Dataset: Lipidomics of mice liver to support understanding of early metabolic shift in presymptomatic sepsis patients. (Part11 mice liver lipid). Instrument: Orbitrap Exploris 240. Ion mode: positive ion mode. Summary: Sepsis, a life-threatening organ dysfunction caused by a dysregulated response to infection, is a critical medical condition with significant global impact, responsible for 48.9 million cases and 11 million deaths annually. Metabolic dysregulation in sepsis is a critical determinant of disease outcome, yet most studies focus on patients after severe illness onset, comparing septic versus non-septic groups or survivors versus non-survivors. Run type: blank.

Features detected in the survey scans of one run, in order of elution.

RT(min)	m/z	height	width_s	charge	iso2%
19.19	760.549	8.4e4	9	-	-
19.19	808.592	6.0e4	9	-	-
19.19	848.627	5.8e4	4	-	-
19.19	1024.621	5.6e4	11	-	-
19.19	820.602	5.4e4	5	-	-
19.19	205.086	5.3e4	9	-	-
19.19	343.131	4.6e4	8	-	-
19.20	914.347	9.4e4	28	-	-
19.20	682.514	8.4e4	11	-	-
19.20	738.043	8.0e4	6	-	-
19.20	663.166	7.4e4	20	-	-
19.20	784.574	7.2e4	8	-	-
19.20	1063.786	7.1e4	7	-	-
19.20	783.575	6.0e4	9	-	-
19.20	748.051	6.0e4	5	-	-
19.20	833.606	6.0e4	9	-	-
19.20	864.634	5.6e4	6	-	-
19.20	500.379	4.8e4	17	-	-
19.21	695.022	1.4e5	104	-	-
19.21	610.625	8.7e4	215	-	-
19.21	1076.764	8.4e4	37	-	-
19.21	840.625	7.7e4	19	-	-
19.21	798.929	7.7e4	7	-	-
19.21	972.388	6.8e4	8	-	-
19.21	777.074	5.9e4	7	-	-
19.21	695.520	5.4e4	6	-	-
19.21	267.132	5.3e4	7	-	-
19.21	499.816	5.3e4	5	-	-
19.22	799.587	8.1e4	11	-	-
19.22	436.400	6.5e4	10	-	-
19.22	732.446	6.0e4	24	-	-
19.22	573.441	5.3e4	8	-	-
19.22	363.311	5.1e4	3	-	-
19.22	353.267	5.0e4	3	-	-
19.23	801.588	8.8e4	7	-	-
19.23	735.538	7.7e4	11	-	-
19.23	774.900	7.6e4	5	-	-
19.23	809.593	6.2e4	6	-	-
19.23	477.302	5.9e4	13	-	-
19.23	422.882	5.7e4	17	-	-
19.23	425.364	5.5e4	6	-	-
19.23	744.654	5.4e4	13	-	-
19.24	759.673	1.1e5	84	-	-
19.24	794.082	9.7e4	6	-	-
19.24	777.234	9.1e4	38	-	-
19.24	765.226	7.3e4	13	-	-
19.24	464.431	6.4e4	48	-	-
19.24	585.109	5.6e4	20	-	-
19.24	237.083	5.2e4	12	-	-
19.24	953.582	4.7e4	12	-	-
19.26	662.833	1.2e5	57	-	-
19.26	767.064	7.1e4	15	-	-
19.26	673.494	6.8e4	9	-	-
19.26	700.520	5.4e4	11	-	-
19.26	309.227	4.8e4	9	-	-
19.26	475.415	4.6e4	12	-	-
19.27	743.546	1.1e5	10	1	-
19.27	535.335	6.6e4	9	-	-
19.27	494.441	6.0e4	107	-	-
19.27	573.359	5.2e4	11	-	-
19.28	602.449	1.3e5	262	-	-
19.28	287.200	1.2e5	132	-	-
19.28	875.651	1.1e5	56	-	-
19.28	985.231	9.7e4	172	-	-
19.28	806.592	8.8e4	13	-	-
19.28	854.624	6.1e4	7	-	-
19.28	757.555	6.0e4	9	-	-
19.28	436.261	5.2e4	10	-	-
19.28	583.879	4.9e4	26	-	-
19.29	739.887	1.1e5	18	-	-
19.29	762.560	9.0e4	4	-	-
19.29	819.595	6.5e4	6	-	-
19.29	631.393	6.0e4	3	-	-
19.29	553.459	5.0e4	12	-	-
19.30	719.534	8.4e4	31	-	-
19.30	817.276	8.2e4	18	-	-
19.30	485.388	5.7e4	7	-	-
19.30	906.667	5.1e4	6	-	-
19.31	993.742	7.9e4	83	-	-
19.31	691.507	7.3e4	33	-	-
19.31	624.236	6.8e4	76	-	-
19.31	1063.784	5.7e4	5	-	-
19.31	311.929	5.5e4	36	-	-
19.31	480.426	4.9e4	11	-	-
19.31	541.450	4.9e4	10	-	-
19.31	529.414	4.7e4	12	-	-
19.32	746.558	8.7e4	14	-	-
19.32	719.289	7.3e4	16	-	-
19.32	726.532	7.0e4	8	-	-
19.32	1014.751	6.3e4	28	-	-
19.32	285.154	6.0e4	31	-	-
19.33	604.456	9.9e4	76	-	-
19.33	996.604	6.8e4	87	-	-
19.33	1101.817	5.6e4	14	-	-
19.33	850.626	5.3e4	7	-	-
19.33	821.109	5.1e4	6	-	-
19.34	876.531	6.5e4	152	-	-
19.34	413.266	5.8e4	21	-	-
19.34	723.582	4.7e4	6	-	-
19.37	666.002	1.1e5	60	-	-
